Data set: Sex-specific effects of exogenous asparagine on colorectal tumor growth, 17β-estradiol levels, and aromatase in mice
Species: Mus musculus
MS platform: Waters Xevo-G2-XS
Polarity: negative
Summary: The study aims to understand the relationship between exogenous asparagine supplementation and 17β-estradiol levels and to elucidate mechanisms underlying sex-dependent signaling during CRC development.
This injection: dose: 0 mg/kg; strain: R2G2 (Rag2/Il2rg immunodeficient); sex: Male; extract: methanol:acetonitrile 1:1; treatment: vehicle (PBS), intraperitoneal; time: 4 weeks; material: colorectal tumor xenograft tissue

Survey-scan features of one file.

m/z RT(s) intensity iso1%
601.317 74 3.4e3 -
768.516 74 2.1e3 -
696.648 74 1.0e3 47
239.161 75 3.9e3 -
253.140 75 3.5e3 -
285.203 75 1.9e3 -
409.208 75 1.3e3 -
385.150 75 1.1e3 -
964.521 75 9.6e2 61
1022.730 75 9.2e2 -
790.526 75 9.0e2 68
371.166 75 2.1e3 26
506.161 75 1.6e3 -
942.532 75 1.5e3 57
374.140 75 1.3e3 -
278.986 75 2.3e3 -
857.681 75 1.3e3 54
243.193 76 2.2e3 -
256.231 76 2.0e3 -
779.553 76 1.8e3 -
83.049 76 1.6e3 -
285.207 76 1.5e3 -
717.521 76 1.2e3 -
221.154 76 1.1e3 -
708.650 76 1.0e3 54
832.605 76 1.0e3 -
260.067 76 9.5e2 -
794.506 76 5.1e3 -
199.131 76 2.4e3 -
904.615 76 2.1e3 64
188.020 76 1.5e3 -
711.976 76 1.2e3 -
602.321 76 9.5e2 -
293.031 76 9.0e2 -
239.164 76 4.5e3 -
285.096 76 4.4e3 -
804.569 76 2.6e3 -
796.525 76 2.2e3 -
282.248 76 1.9e3 -
906.628 76 1.9e3 -
